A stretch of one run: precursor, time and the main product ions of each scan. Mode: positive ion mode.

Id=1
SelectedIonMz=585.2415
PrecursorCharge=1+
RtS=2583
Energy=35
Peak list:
m=249.1432 h=8
m=301.2856 h=9
m=323.2847 h=9
m=355.3063 h=11
m=359.1233 h=10
m=382.7350 h=10
m=391.0386 h=11
m=409.2946 h=20
m=423.1017 h=11
m=424.8939 h=18
m=462.2755 h=8
m=495.0989 h=14
m=499.3862 h=12
m=508.0613 h=10
m=529.1763 h=10
m=530.6855 h=8
m=541.4495 h=8
m=549.1256 h=29
m=550.0529 h=10
m=566.4492 h=39
m=567.2857 h=100
m=568.2322 h=9

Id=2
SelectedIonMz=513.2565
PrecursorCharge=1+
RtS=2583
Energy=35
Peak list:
m=154.8772 h=7
m=169.0111 h=5
m=175.7875 h=10
m=261.9172 h=6
m=281.1702 h=7
m=283.0840 h=11
m=319.2045 h=13
m=321.1266 h=13
m=327.3016 h=12
m=348.6904 h=6
m=351.2001 h=11
m=359.2606 h=6
m=363.0423 h=9
m=426.9525 h=19
m=441.2148 h=6
m=451.3624 h=8
m=455.1937 h=8
m=463.0527 h=13
m=469.3096 h=69
m=481.3110 h=7
m=495.2852 h=100
m=503.4553 h=8

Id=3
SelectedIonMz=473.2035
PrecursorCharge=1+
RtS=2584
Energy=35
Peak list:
m=158.9919 h=3
m=201.0581 h=6
m=207.2019 h=3
m=225.1293 h=10
m=271.2835 h=5
m=283.0815 h=4
m=306.9449 h=4
m=315.3149 h=3
m=320.7528 h=3
m=335.3587 h=4
m=341.0658 h=5
m=351.4006 h=3
m=357.3568 h=7
m=387.3456 h=7
m=389.7330 h=4
m=429.2684 h=100
m=430.4410 h=4
m=431.1364 h=3
m=444.2896 h=3
m=454.7243 h=14
m=455.5013 h=43
m=463.9818 h=4

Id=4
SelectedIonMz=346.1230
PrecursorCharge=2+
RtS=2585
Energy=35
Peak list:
m=132.9752 h=1
m=145.0979 h=6
m=271.0580 h=100
m=272.1459 h=7
m=280.1661 h=12
m=280.8087 h=1
m=289.2181 h=22
m=290.2886 h=1
m=327.3137 h=1
m=421.2250 h=18
m=422.2601 h=1
m=559.3046 h=15
m=560.4670 h=1

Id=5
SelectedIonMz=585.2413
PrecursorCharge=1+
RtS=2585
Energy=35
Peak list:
m=247.1207 h=13
m=323.2560 h=13
m=359.1801 h=26
m=373.1003 h=10
m=377.2410 h=26
m=391.0075 h=24
m=407.2111 h=15
m=408.8401 h=24
m=423.2178 h=21
m=424.4603 h=27
m=493.4321 h=9
m=513.1573 h=42
m=525.4564 h=17
m=539.0218 h=16
m=540.9488 h=15
m=541.5514 h=12
m=549.2401 h=20
m=550.1805 h=26
m=553.2697 h=26
m=566.4224 h=28
m=567.4122 h=100
m=576.7339 h=17

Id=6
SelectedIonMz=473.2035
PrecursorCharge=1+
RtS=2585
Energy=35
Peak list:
m=207.0338 h=17
m=225.2673 h=4
m=244.8484 h=3
m=289.2241 h=3
m=293.2011 h=6
m=309.3831 h=8
m=311.3525 h=7
m=341.2013 h=3
m=351.2775 h=5
m=357.1553 h=4
m=373.3076 h=4
m=383.4649 h=4
m=409.2682 h=5
m=427.4582 h=37
m=429.3329 h=100
m=437.4471 h=3
m=440.2968 h=4
m=441.8924 h=6
m=448.8585 h=3
m=455.0725 h=47
m=456.3090 h=3
m=463.9461 h=11

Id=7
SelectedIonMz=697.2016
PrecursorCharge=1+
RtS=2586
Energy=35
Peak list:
m=271.0644 h=86
m=287.2092 h=2
m=313.2084 h=3
m=367.2031 h=2
m=403.2273 h=18
m=433.1760 h=37
m=521.2098 h=3
m=535.2081 h=2
m=565.1696 h=100
m=665.0016 h=2
m=674.9467 h=1
m=678.2217 h=3
m=679.3399 h=8

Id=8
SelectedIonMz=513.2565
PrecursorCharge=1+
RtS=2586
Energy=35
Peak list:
m=271.0510 h=10
m=321.2261 h=83
m=347.1821 h=36
m=350.7709 h=16
m=383.2018 h=17
m=403.0284 h=10
m=405.3704 h=18
m=416.4207 h=10
m=419.5093 h=12
m=425.3377 h=11
m=427.3743 h=19
m=430.4564 h=16
m=453.4858 h=18
m=459.8174 h=18
m=461.5453 h=10
m=469.3873 h=61
m=471.0849 h=26
m=475.8272 h=72
m=480.7537 h=21
m=495.3774 h=100
m=496.4955 h=29
m=503.6979 h=17

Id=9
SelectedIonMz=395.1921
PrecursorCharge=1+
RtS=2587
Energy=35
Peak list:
m=147.0626 h=7
m=187.8819 h=4
m=214.9802 h=4
m=230.9659 h=7
m=248.8994 h=11
m=255.2599 h=4
m=269.2840 h=6
m=272.2960 h=3
m=275.1522 h=3
m=289.0812 h=6
m=326.9597 h=3
m=341.2611 h=12
m=345.2016 h=3
m=351.2403 h=8
m=357.4135 h=3
m=367.1590 h=9
m=368.1668 h=3
m=370.9313 h=8
m=372.6752 h=8
m=377.1151 h=100
m=378.1920 h=4
m=386.8811 h=4

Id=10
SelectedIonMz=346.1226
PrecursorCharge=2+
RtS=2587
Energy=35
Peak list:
m=132.9414 h=1
m=145.0959 h=5
m=271.1152 h=100
m=272.2218 h=6
m=280.1569 h=11
m=280.7573 h=1
m=288.5497 h=2
m=289.1900 h=21
m=290.2607 h=2
m=421.2297 h=20
m=422.3400 h=2
m=559.2830 h=9

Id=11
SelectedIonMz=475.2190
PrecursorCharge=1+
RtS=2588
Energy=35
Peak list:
m=183.1420 h=3
m=227.0462 h=8
m=271.1794 h=13
m=295.1172 h=3
m=299.3099 h=4
m=311.3347 h=8
m=312.7583 h=9
m=313.6854 h=5
m=332.2454 h=3
m=335.1130 h=7
m=359.2939 h=5
m=371.3652 h=3
m=387.4094 h=4
m=389.2995 h=3
m=411.6822 h=3
m=413.4071 h=14
m=429.4373 h=4
m=431.3261 h=41
m=432.3258 h=3
m=439.3643 h=11
m=448.2824 h=5
m=457.2401 h=100

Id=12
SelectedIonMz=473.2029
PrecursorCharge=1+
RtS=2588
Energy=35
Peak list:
m=189.0002 h=3
m=207.2654 h=6
m=225.1266 h=5
m=265.0723 h=8
m=301.0327 h=7
m=307.1294 h=18
m=317.2652 h=6
m=329.0756 h=4
m=351.2379 h=8
m=357.1536 h=10
m=383.3620 h=3
m=393.2879 h=3
m=395.8690 h=6
m=399.3528 h=4
m=410.7804 h=8
m=426.7402 h=4
m=429.2295 h=100
m=429.9018 h=3
m=434.2784 h=3
m=442.2803 h=4
m=455.3045 h=59
m=456.9879 h=4

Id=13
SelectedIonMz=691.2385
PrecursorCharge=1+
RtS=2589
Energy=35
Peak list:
m=217.1954 h=1
m=247.1337 h=2
m=253.1341 h=3
m=271.1483 h=59
m=273.2800 h=1
m=288.3264 h=3
m=289.1967 h=47
m=313.2567 h=2
m=331.2108 h=2
m=367.2974 h=2
m=379.1689 h=3
m=385.3369 h=8
m=403.2302 h=11
m=421.2285 h=92
m=439.1230 h=1
m=457.2048 h=3
m=475.2317 h=3
m=541.3293 h=13
m=559.1938 h=100
m=583.3419 h=1
m=601.2330 h=4
m=673.3958 h=3

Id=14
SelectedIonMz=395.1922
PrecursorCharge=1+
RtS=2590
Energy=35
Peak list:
m=129.0342 h=2
m=146.9290 h=7
m=213.1765 h=2
m=230.7996 h=12
m=233.2634 h=5
m=248.2592 h=2
m=249.1358 h=10
m=297.3087 h=3
m=322.1859 h=3
m=323.1910 h=4
m=331.2558 h=2
m=333.7654 h=2
m=336.0840 h=2
m=340.9625 h=14
m=350.2599 h=3
m=351.2831 h=10
m=362.1770 h=2
m=363.6986 h=4
m=371.3175 h=2
m=372.8983 h=2
m=376.9357 h=100
m=379.0595 h=6

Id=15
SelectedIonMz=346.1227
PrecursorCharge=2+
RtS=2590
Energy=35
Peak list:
m=145.0883 h=5
m=271.0827 h=100
m=272.1828 h=6
m=280.2021 h=13
m=289.1014 h=23
m=290.2733 h=1
m=420.6125 h=2
m=421.2844 h=18
m=422.3171 h=2
m=559.2527 h=9

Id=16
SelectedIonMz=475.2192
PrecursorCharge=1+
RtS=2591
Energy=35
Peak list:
m=189.1507 h=9
m=190.2327 h=6
m=191.0522 h=6
m=209.1752 h=6
m=227.0797 h=7
m=270.9853 h=37
m=277.1195 h=7
m=312.0202 h=8
m=325.8084 h=5
m=335.2357 h=10
m=345.0398 h=8
m=367.6586 h=7
m=389.3026 h=10
m=394.0164 h=6
m=402.4601 h=8
m=410.2921 h=6
m=413.1499 h=27
m=428.3170 h=22
m=429.3404 h=21
m=431.2658 h=62
m=447.1880 h=5
m=457.1726 h=100

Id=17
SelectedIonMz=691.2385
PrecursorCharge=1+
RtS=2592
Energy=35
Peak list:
m=217.1658 h=2
m=247.1912 h=2
m=253.2088 h=2
m=271.1186 h=51
m=273.2028 h=1
m=289.2105 h=49
m=313.2112 h=2
m=331.2817 h=1
m=367.2530 h=2
m=379.2521 h=3
m=385.2628 h=8
m=397.2296 h=1
m=403.2178 h=11
m=421.2175 h=85
m=439.1904 h=1
m=457.2010 h=3
m=475.2488 h=2
m=541.2498 h=13
m=559.1912 h=100
m=583.3932 h=1
m=601.3708 h=3
m=673.3610 h=3

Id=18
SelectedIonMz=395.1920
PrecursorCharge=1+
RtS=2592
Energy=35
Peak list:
m=126.9400 h=2
m=128.9943 h=3
m=146.9602 h=8
m=193.0916 h=2
m=231.0417 h=18
m=237.0260 h=1
m=249.0336 h=8
m=254.2184 h=1
m=263.1392 h=3
m=285.2321 h=2
m=333.0583 h=6
m=336.3143 h=2
m=340.0392 h=1
m=340.8686 h=5
m=351.0847 h=5
m=357.7757 h=3
m=358.7774 h=7
m=359.4052 h=7
m=365.4082 h=2
m=367.3120 h=1
m=377.0448 h=100
m=378.1543 h=2

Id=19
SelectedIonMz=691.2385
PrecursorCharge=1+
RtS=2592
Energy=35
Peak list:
m=217.2547 h=2
m=253.1060 h=3
m=271.1562 h=53
m=272.2527 h=6
m=289.1302 h=47
m=290.2197 h=4
m=313.2399 h=2
m=367.2927 h=2
m=379.1776 h=3
m=385.2308 h=7
m=403.2686 h=12
m=404.3751 h=2
m=421.2409 h=92
m=422.3598 h=11
m=457.2036 h=3
m=475.2172 h=2
m=541.2927 h=12
m=542.3369 h=4
m=559.2484 h=100
m=560.2888 h=19
m=601.3226 h=4
m=673.3521 h=3

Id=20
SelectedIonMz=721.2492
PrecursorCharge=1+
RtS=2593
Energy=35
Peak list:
m=247.2501 h=5
m=253.1413 h=5
m=259.2274 h=4
m=271.1617 h=100
m=272.1979 h=11
m=289.1541 h=22
m=301.1448 h=20
m=302.2161 h=4
m=343.2061 h=3
m=367.2009 h=3
m=385.3355 h=14
m=403.2480 h=17
m=409.1870 h=6
m=421.2495 h=76
m=422.3608 h=10
m=487.2133 h=5
m=505.1448 h=4
m=571.2800 h=31
m=572.2972 h=8
m=589.2905 h=35
m=590.2974 h=9
m=703.3177 h=7

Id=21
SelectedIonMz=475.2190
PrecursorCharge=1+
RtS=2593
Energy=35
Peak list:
m=180.0849 h=9
m=225.1411 h=16
m=227.0507 h=18
m=271.1138 h=17
m=293.3514 h=12
m=313.1789 h=20
m=327.1680 h=14
m=335.0975 h=15
m=345.2380 h=19
m=370.2206 h=25
m=395.4506 h=17
m=401.4731 h=13
m=413.1082 h=9
m=413.7917 h=18
m=426.3492 h=9
m=428.3766 h=45
m=429.2673 h=29
m=430.3822 h=17
m=431.2516 h=16
m=434.3189 h=9
m=439.4442 h=21
m=457.2987 h=100

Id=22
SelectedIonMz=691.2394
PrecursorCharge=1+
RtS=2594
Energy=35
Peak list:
m=217.1728 h=1
m=247.2102 h=2
m=253.2460 h=2
m=271.1204 h=45
m=288.1467 h=1
m=289.1890 h=44
m=313.2205 h=2
m=331.1979 h=1
m=367.3010 h=1
m=379.2627 h=2
m=385.3026 h=6
m=397.2628 h=1
m=403.2247 h=9
m=421.2018 h=75
m=457.1722 h=2
m=475.2410 h=3
m=541.3661 h=10
m=559.2245 h=100
m=583.4418 h=1
m=601.3746 h=3
m=673.3500 h=2

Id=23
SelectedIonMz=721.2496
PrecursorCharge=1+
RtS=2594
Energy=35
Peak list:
m=247.1830 h=4
m=253.2132 h=5
m=271.1451 h=100
m=272.2712 h=11
m=289.1856 h=22
m=301.1147 h=18
m=302.2401 h=3
m=343.1902 h=4
m=385.1987 h=15
m=403.2067 h=17
m=404.3161 h=3
m=409.2832 h=5
m=421.2808 h=69
m=422.3544 h=10
m=469.1930 h=3
m=487.1849 h=6
m=505.2184 h=3
m=571.2946 h=32
m=572.3140 h=8
m=589.2591 h=36
m=590.3967 h=9
m=703.3453 h=7

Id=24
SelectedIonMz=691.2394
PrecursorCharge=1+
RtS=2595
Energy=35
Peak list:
m=217.1756 h=2
m=247.2064 h=2
m=253.1706 h=3
m=271.1754 h=48
m=272.2150 h=6
m=289.1692 h=48
m=290.2030 h=5
m=313.2662 h=2
m=379.1819 h=2
m=385.3373 h=7
m=403.2355 h=11
m=404.2764 h=2
m=421.2604 h=77
m=422.3685 h=9
m=457.2524 h=2
m=475.1374 h=2
m=541.2758 h=12
m=542.3696 h=4
m=559.2734 h=100
m=560.2257 h=21
m=601.2950 h=4
m=673.3423 h=3

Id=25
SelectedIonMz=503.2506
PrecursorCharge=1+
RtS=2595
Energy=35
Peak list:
m=160.8276 h=8
m=211.1121 h=8
m=279.2306 h=9
m=284.9172 h=8
m=305.0233 h=13
m=325.0634 h=18
m=341.2887 h=29
m=349.0912 h=8
m=361.2871 h=8
m=371.3742 h=8
m=380.9710 h=14
m=397.1874 h=11
m=427.2848 h=16
m=437.8630 h=8
m=441.2852 h=64
m=459.2504 h=23
m=467.1695 h=30
m=471.1205 h=9
m=478.1095 h=9
m=481.8330 h=9
m=485.3672 h=100
m=493.9301 h=11

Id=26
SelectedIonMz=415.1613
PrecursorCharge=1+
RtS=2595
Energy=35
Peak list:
m=148.9232 h=24
m=167.1437 h=15
m=194.8822 h=7
m=219.9765 h=9
m=235.2341 h=17
m=253.1530 h=27
m=257.2411 h=14
m=264.0089 h=10
m=295.2491 h=7
m=318.2533 h=12
m=329.1131 h=9
m=337.2774 h=9
m=349.3763 h=28
m=357.2438 h=7
m=369.1085 h=27
m=371.3190 h=100
m=378.2327 h=22
m=379.3069 h=10
m=385.3366 h=7
m=387.4300 h=14
m=396.8401 h=90
m=405.4240 h=22

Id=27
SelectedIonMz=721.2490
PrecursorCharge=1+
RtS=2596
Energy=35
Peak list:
m=247.1706 h=5
m=253.2459 h=4
m=271.1336 h=100
m=272.2206 h=13
m=289.1641 h=23
m=301.1031 h=18
m=343.2382 h=4
m=367.2955 h=3
m=385.2270 h=15
m=386.2007 h=3
m=403.2329 h=17
m=404.3168 h=3
m=409.2920 h=5
m=421.2896 h=70
m=422.2614 h=10
m=487.1459 h=7
m=505.2695 h=3
m=571.2919 h=33
m=572.3837 h=10
m=589.3015 h=35
m=590.3033 h=10
m=703.4206 h=5

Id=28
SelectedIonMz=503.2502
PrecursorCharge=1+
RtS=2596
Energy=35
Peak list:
m=281.2141 h=7
m=303.1643 h=11
m=306.1026 h=7
m=309.2418 h=9
m=338.9154 h=10
m=341.2258 h=46
m=342.9499 h=9
m=345.3362 h=9
m=351.2842 h=8
m=352.8890 h=10
m=374.7961 h=7
m=381.1425 h=8
m=417.4888 h=13
m=441.4357 h=57
m=447.3662 h=7
m=457.8408 h=12
m=459.4488 h=15
m=463.5459 h=14
m=485.4659 h=100
m=486.9704 h=17
m=488.7131 h=9
m=493.8995 h=22

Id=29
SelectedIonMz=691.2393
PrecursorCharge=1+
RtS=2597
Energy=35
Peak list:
m=217.1552 h=2
m=247.2013 h=2
m=253.2357 h=2
m=271.1701 h=44
m=272.2636 h=5
m=289.1906 h=48
m=290.2766 h=4
m=367.2551 h=2
m=379.2607 h=2
m=385.2725 h=6
m=403.2642 h=11
m=404.2849 h=2
m=421.2411 h=70
m=422.3794 h=9
m=457.2056 h=2
m=475.1090 h=2
m=541.2532 h=11
m=542.3145 h=3
m=559.2412 h=100
m=560.2521 h=21
m=601.2557 h=4
m=673.3135 h=2

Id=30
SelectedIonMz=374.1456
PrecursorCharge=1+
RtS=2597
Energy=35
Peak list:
m=126.9891 h=21
m=144.9984 h=3
m=156.9939 h=3
m=171.0514 h=5
m=175.0125 h=3
m=187.0685 h=2
m=189.0456 h=4
m=194.8807 h=10
m=199.0917 h=8
m=212.9812 h=3
m=216.9394 h=17
m=231.1062 h=16
m=234.9199 h=9
m=248.1832 h=9
m=249.0745 h=13
m=266.0789 h=5
m=303.1310 h=11
m=320.3501 h=8
m=321.0771 h=44
m=338.3596 h=12
m=339.0440 h=100
m=356.2655 h=2

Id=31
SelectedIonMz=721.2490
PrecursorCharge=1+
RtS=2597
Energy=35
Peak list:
m=247.1461 h=7
m=271.1591 h=100
m=272.1585 h=64
m=273.2387 h=8
m=289.1289 h=24
m=290.2419 h=14
m=301.1526 h=14
m=302.2449 h=14
m=385.1963 h=12
m=386.2591 h=9
m=403.2147 h=17
m=404.2710 h=13
m=421.2610 h=53
m=422.2338 h=56
m=423.3169 h=12
m=571.2585 h=9
m=572.2875 h=42
m=573.3591 h=22
m=589.4610 h=11
m=590.2927 h=41
m=591.2858 h=17
m=704.4214 h=11

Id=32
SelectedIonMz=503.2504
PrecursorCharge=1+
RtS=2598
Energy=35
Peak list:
m=209.1662 h=9
m=261.2111 h=10
m=264.8921 h=15
m=271.0949 h=6
m=283.0848 h=7
m=289.9869 h=10
m=291.3361 h=8
m=305.0927 h=8
m=309.3633 h=6
m=311.3601 h=19
m=323.1468 h=32
m=333.2644 h=8
m=341.2515 h=26
m=371.3134 h=47
m=416.6678 h=7
m=431.3477 h=10
m=441.4171 h=45
m=467.3165 h=11
m=484.3373 h=7
m=485.3034 h=100
m=486.5462 h=7
m=494.4713 h=11

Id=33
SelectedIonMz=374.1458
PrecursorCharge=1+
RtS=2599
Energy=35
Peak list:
m=108.9060 h=1
m=126.9818 h=24
m=144.9556 h=2
m=149.0757 h=2
m=157.0017 h=2
m=171.0954 h=6
m=175.0340 h=3
m=187.0992 h=1
m=189.0298 h=4
m=194.9715 h=8
m=199.1072 h=6
m=213.0413 h=2
m=217.0475 h=16
m=230.9427 h=16
m=235.0354 h=9
m=248.1181 h=7
m=249.0868 h=13
m=266.0358 h=7
m=303.0159 h=11
m=320.2704 h=9
m=321.0239 h=39
m=338.9426 h=100

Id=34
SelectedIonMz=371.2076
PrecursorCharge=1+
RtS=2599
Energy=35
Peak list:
m=132.9711 h=13
m=137.0845 h=6
m=191.1234 h=11
m=193.0344 h=6
m=209.0952 h=100
m=235.2475 h=9
m=243.0920 h=6
m=281.0901 h=12
m=281.8277 h=4
m=283.3395 h=9
m=287.0876 h=4
m=298.0806 h=3
m=301.2682 h=3
m=311.2253 h=12
m=327.2769 h=11
m=335.3068 h=7
m=341.3483 h=5
m=348.0910 h=8
m=352.4263 h=22
m=353.2841 h=66
m=362.0490 h=11
m=362.7794 h=21

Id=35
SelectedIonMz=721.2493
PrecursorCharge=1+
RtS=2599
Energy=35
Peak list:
m=271.1665 h=100
m=272.1662 h=59
m=273.2150 h=9
m=289.1497 h=22
m=290.2574 h=14
m=301.1372 h=16
m=302.1785 h=13
m=385.2645 h=12
m=386.2189 h=11
m=403.2557 h=15
m=404.3133 h=14
m=421.2463 h=47
m=422.2323 h=52
m=423.2573 h=12
m=488.2260 h=8
m=571.2670 h=10
m=572.2930 h=41
m=573.2912 h=19
m=589.3483 h=11
m=590.2747 h=43
m=591.3463 h=14
m=704.3696 h=12

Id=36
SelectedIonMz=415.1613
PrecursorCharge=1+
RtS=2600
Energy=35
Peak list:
m=167.0178 h=50
m=201.2386 h=6
m=212.9079 h=7
m=243.1421 h=7
m=253.3080 h=10
m=259.0828 h=11
m=271.1904 h=11
m=329.0673 h=15
m=333.8253 h=9
m=337.1119 h=24
m=343.3279 h=8
m=351.2255 h=14
m=358.9038 h=8
m=367.2285 h=39
m=368.9835 h=14
m=370.7262 h=12
m=371.3310 h=45
m=379.0303 h=10
m=383.3357 h=10
m=391.3685 h=16
m=393.0255 h=8
m=397.3306 h=100

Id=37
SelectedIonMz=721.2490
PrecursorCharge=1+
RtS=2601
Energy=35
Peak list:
m=247.1800 h=5
m=253.1280 h=6
m=270.3189 h=5
m=271.1786 h=100
m=286.1265 h=2
m=289.1075 h=24
m=301.1285 h=21
m=343.2399 h=5
m=367.2697 h=3
m=385.2480 h=15
m=391.1678 h=1
m=403.3462 h=16
m=409.3178 h=7
m=421.2211 h=67
m=469.2737 h=4
m=487.2687 h=8
m=505.2148 h=4
m=553.4018 h=2
m=571.2745 h=41
m=589.2460 h=42
m=637.2397 h=2
m=703.5052 h=6

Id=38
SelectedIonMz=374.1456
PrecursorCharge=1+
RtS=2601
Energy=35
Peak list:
m=109.0265 h=2
m=126.9726 h=26
m=145.0176 h=3
m=148.9801 h=1
m=156.9617 h=3
m=171.0565 h=6
m=174.9637 h=3
m=189.0000 h=5
m=194.8125 h=10
m=199.0719 h=7
m=212.9917 h=2
m=216.9850 h=18
m=231.0258 h=16
m=234.8435 h=10
m=248.0468 h=6
m=249.0715 h=13
m=266.0701 h=8
m=303.1100 h=11
m=320.2451 h=7
m=321.0648 h=43
m=338.9062 h=100
m=356.3392 h=2

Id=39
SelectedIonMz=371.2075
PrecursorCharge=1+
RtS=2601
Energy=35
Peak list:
m=133.0260 h=29
m=137.1300 h=4
m=164.9785 h=6
m=175.0050 h=4
m=191.1602 h=21
m=209.1562 h=100
m=217.0808 h=4
m=245.2502 h=5
m=259.2711 h=7
m=283.3423 h=12
m=285.2103 h=4
m=297.8032 h=6
m=310.1719 h=4
m=321.3130 h=6
m=327.1473 h=39
m=328.7467 h=4
m=341.0798 h=13
m=344.2783 h=4
m=353.2294 h=75
m=354.2187 h=11
m=356.2724 h=7
m=362.1449 h=27

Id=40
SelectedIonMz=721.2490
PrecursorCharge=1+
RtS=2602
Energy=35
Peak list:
m=271.1700 h=100
m=272.1265 h=62
m=273.1848 h=9
m=289.1458 h=23
m=290.2432 h=14
m=301.1592 h=14
m=302.2103 h=11
m=385.2683 h=13
m=386.3238 h=10
m=403.2213 h=11
m=404.2310 h=14
m=421.3040 h=57
m=422.2712 h=46
m=423.2281 h=9
m=488.3280 h=7
m=571.5080 h=11
m=572.3881 h=40
m=573.3470 h=14
m=589.5602 h=15
m=590.3392 h=39
m=591.2812 h=15
m=704.3710 h=9

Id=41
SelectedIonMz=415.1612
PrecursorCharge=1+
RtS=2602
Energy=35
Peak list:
m=147.0454 h=8
m=148.9949 h=22
m=167.1526 h=36
m=185.0314 h=7
m=197.1537 h=10
m=253.0898 h=26
m=277.1833 h=8
m=295.1472 h=15
m=325.0676 h=8
m=327.1717 h=8
m=337.1085 h=21
m=340.8743 h=14
m=348.9100 h=13
m=353.1387 h=8
m=367.2841 h=22
m=369.2825 h=10
m=370.7080 h=9
m=371.3148 h=67
m=379.1944 h=7
m=397.2082 h=100
m=399.2392 h=6
m=405.6810 h=7

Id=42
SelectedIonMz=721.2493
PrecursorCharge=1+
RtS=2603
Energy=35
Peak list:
m=247.1678 h=4
m=253.0819 h=5
m=271.0854 h=100
m=286.1015 h=2
m=289.1585 h=21
m=301.0827 h=18
m=313.2393 h=2
m=343.1827 h=3
m=367.1851 h=4
m=379.2742 h=1
m=385.2440 h=13
m=403.2276 h=17
m=409.2534 h=7
m=421.2036 h=61
m=469.1604 h=3
m=487.2766 h=7
m=505.2750 h=3
m=553.3267 h=2
m=571.2515 h=35
m=589.3176 h=40
m=637.1769 h=1
m=703.3229 h=8

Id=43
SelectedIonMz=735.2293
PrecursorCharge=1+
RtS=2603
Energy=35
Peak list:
m=271.2241 h=2
m=289.2587 h=1
m=421.2211 h=6
m=519.2665 h=2
m=559.2593 h=2
m=565.2662 h=1
m=603.3090 h=3
m=651.2183 h=54
m=691.2486 h=100
m=717.3841 h=5

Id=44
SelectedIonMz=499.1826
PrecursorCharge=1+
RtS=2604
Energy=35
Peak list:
m=172.8845 h=1
m=218.7989 h=1
m=301.1009 h=3
m=319.0865 h=1
m=348.9884 h=2
m=355.4226 h=2
m=367.2602 h=5
m=401.3130 h=3
m=403.4024 h=1
m=409.7263 h=3
m=427.3866 h=1
m=429.4964 h=1
m=439.3219 h=1
m=443.3046 h=1
m=453.4352 h=7
m=455.3093 h=7
m=463.2794 h=37
m=467.2420 h=1
m=470.5245 h=2
m=476.8906 h=1
m=481.2828 h=100
m=482.3719 h=1

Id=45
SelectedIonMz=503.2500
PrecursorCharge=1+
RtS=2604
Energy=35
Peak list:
m=247.1086 h=12
m=280.2962 h=12
m=311.3663 h=15
m=324.1526 h=68
m=340.0834 h=15
m=341.8008 h=36
m=389.3452 h=11
m=390.7157 h=22
m=438.3305 h=40
m=441.4164 h=12
m=446.7810 h=50
m=453.6754 h=11
m=459.3247 h=17
m=460.9218 h=11
m=468.1751 h=31
m=471.4476 h=11
m=477.1268 h=24
m=479.6656 h=23
m=485.2150 h=49
m=486.3701 h=100
m=494.6862 h=36
m=495.3729 h=33

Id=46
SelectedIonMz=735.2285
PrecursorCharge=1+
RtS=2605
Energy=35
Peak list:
m=271.1640 h=3
m=289.2872 h=2
m=421.2544 h=7
m=519.3080 h=3
m=559.3134 h=2
m=565.2076 h=2
m=603.3262 h=2
m=651.2125 h=63
m=690.6868 h=13
m=691.3003 h=100
m=716.6119 h=1
m=717.3438 h=5

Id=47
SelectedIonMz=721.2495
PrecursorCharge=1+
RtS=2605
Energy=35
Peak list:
m=247.1593 h=5
m=253.2454 h=5
m=270.3259 h=7
m=271.1500 h=100
m=286.1718 h=3
m=289.1926 h=22
m=301.1795 h=19
m=313.2714 h=1
m=343.1956 h=4
m=367.2833 h=4
m=385.3553 h=13
m=403.2062 h=16
m=409.3001 h=7
m=421.2077 h=69
m=469.2371 h=3
m=487.1790 h=9
m=505.2846 h=4
m=553.3408 h=2
m=570.4072 h=2
m=571.3069 h=38
m=589.2397 h=43
m=703.2456 h=8

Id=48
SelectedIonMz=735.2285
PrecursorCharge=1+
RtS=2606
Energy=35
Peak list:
m=271.2380 h=2
m=289.1695 h=1
m=421.2802 h=4
m=465.3086 h=1
m=519.3019 h=2
m=559.2393 h=2
m=565.2031 h=2
m=603.2843 h=2
m=651.2202 h=55
m=652.2410 h=3
m=691.2326 h=100
m=692.2969 h=5
m=717.2672 h=5

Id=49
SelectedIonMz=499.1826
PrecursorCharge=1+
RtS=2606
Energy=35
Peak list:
m=229.0644 h=1
m=245.1001 h=1
m=277.2604 h=1
m=284.8837 h=1
m=305.2735 h=2
m=331.1899 h=3
m=335.3448 h=3
m=337.3604 h=2
m=349.0317 h=3
m=367.3508 h=1
m=395.1500 h=1
m=411.4397 h=1
m=427.8183 h=1
m=439.2504 h=1
m=454.5578 h=3
m=455.3861 h=9
m=463.3194 h=32
m=466.3006 h=5
m=481.2939 h=100
m=482.1830 h=5
m=490.4906 h=5
m=492.5569 h=2

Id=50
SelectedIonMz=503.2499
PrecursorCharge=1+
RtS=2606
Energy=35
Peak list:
m=193.1236 h=16
m=223.2442 h=12
m=311.2271 h=65
m=323.3325 h=24
m=324.2994 h=68
m=341.9717 h=100
m=345.0219 h=25
m=346.8095 h=28
m=369.3389 h=12
m=402.0081 h=12
m=413.8861 h=13
m=423.2215 h=13
m=445.4240 h=20
m=449.9051 h=28
m=460.3961 h=18
m=465.3936 h=15
m=468.4345 h=18
m=474.1884 h=21
m=484.3251 h=15
m=486.3337 h=64
m=487.3333 h=28
m=489.0079 h=19

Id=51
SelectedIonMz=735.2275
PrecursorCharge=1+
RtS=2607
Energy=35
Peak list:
m=271.1625 h=3
m=289.3403 h=2
m=421.2194 h=6
m=519.2704 h=3
m=559.2333 h=2
m=565.2255 h=2
m=603.3614 h=2
m=651.2259 h=61
m=690.6617 h=11
m=691.3038 h=100
m=717.2569 h=6

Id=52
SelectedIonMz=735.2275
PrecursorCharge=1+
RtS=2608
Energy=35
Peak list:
m=271.1619 h=2
m=289.2920 h=1
m=421.3330 h=5
m=519.3156 h=2
m=559.3626 h=2
m=565.2702 h=1
m=603.3624 h=1
m=651.2368 h=56
m=652.3436 h=2
m=691.2807 h=100
m=692.2496 h=4
m=717.2352 h=5

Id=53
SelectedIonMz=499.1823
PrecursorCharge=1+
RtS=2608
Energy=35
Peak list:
m=145.1248 h=1
m=249.2957 h=1
m=279.9237 h=1
m=297.3349 h=1
m=319.2279 h=1
m=336.7899 h=2
m=370.0734 h=2
m=390.4289 h=1
m=396.7002 h=1
m=411.3178 h=4
m=413.2816 h=3
m=437.3227 h=2
m=439.4627 h=1
m=445.4428 h=1
m=455.4401 h=9
m=457.2283 h=3
m=463.1690 h=30
m=467.3416 h=2
m=481.2547 h=100
m=482.2345 h=4
m=489.5144 h=1

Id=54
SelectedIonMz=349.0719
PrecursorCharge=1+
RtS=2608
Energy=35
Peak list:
m=141.0101 h=1
m=244.3148 h=20
m=245.0850 h=100
m=331.0008 h=3

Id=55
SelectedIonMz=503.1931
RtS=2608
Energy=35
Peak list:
m=161.0701 h=21
m=162.9939 h=10
m=193.1131 h=9
m=210.7537 h=8
m=217.0801 h=7
m=271.2593 h=16
m=299.2332 h=13
m=309.2455 h=12
m=311.0397 h=44
m=323.1404 h=100
m=339.3787 h=13
m=341.1326 h=57
m=407.2892 h=10
m=413.2782 h=7
m=421.8364 h=14
m=447.1842 h=9
m=459.3171 h=31
m=461.5465 h=13
m=484.1543 h=16
m=485.3513 h=82
m=487.3438 h=7
m=494.8659 h=16

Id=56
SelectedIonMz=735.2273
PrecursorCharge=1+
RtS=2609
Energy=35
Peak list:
m=271.1825 h=1
m=289.2488 h=1
m=421.3610 h=4
m=519.2906 h=2
m=559.3160 h=2
m=565.1957 h=2
m=603.3546 h=2
m=651.2468 h=55
m=652.2058 h=3
m=691.3060 h=100
m=692.3359 h=5
m=717.2306 h=5

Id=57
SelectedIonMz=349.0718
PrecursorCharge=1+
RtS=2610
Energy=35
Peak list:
m=244.0996 h=12
m=245.0464 h=100
m=331.2342 h=1

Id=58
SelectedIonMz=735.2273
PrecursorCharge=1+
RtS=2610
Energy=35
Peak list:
m=271.1310 h=1
m=272.1140 h=1
m=289.2693 h=1
m=421.1903 h=3
m=422.3458 h=3
m=435.3511 h=1
m=520.2502 h=2
m=560.5007 h=1
m=561.3557 h=1
m=604.2411 h=1
m=651.1517 h=8
m=652.2184 h=48
m=653.1973 h=24
m=692.2736 h=100
m=693.2807 h=51
m=718.2441 h=6
m=719.3686 h=4

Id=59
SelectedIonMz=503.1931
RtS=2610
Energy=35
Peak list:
m=175.1496 h=8
m=179.1266 h=4
m=237.1863 h=5
m=255.2604 h=13
m=264.9559 h=4
m=279.0879 h=6
m=299.0154 h=7
m=305.3376 h=5
m=311.2325 h=35
m=323.2515 h=69
m=339.3133 h=4
m=341.3443 h=25
m=371.3094 h=4
m=415.3823 h=5
m=456.2117 h=4
m=457.4163 h=7
m=458.7964 h=16
m=459.3995 h=10
m=467.3675 h=9
m=484.5460 h=31
m=485.3724 h=100
m=494.4595 h=9

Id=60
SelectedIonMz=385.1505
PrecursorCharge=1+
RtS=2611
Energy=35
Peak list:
m=177.0268 h=72
m=194.9882 h=5
m=205.1016 h=8
m=215.2487 h=2
m=223.0670 h=55
m=258.0255 h=3
m=265.1822 h=10
m=271.1609 h=3
m=277.1048 h=2
m=295.2013 h=59
m=311.2231 h=3
m=317.1183 h=3
m=319.3211 h=4
m=320.1398 h=3
m=325.1918 h=100
m=337.6837 h=6
m=338.9949 h=98
m=340.3905 h=2
m=341.2821 h=4
m=367.1963 h=71
m=369.3319 h=3
m=376.4271 h=7

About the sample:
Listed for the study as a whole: Petroselinum crispum, blank sample
Instrument: LTQ-FT (Thermo Fisher Scientific)
This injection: cultivar: Paramount; treatment: cultivation shelf grown, 15N labeled; organism: Petroselinum crispum; tissue: shoot
Project: LC-MS analysis of parsley
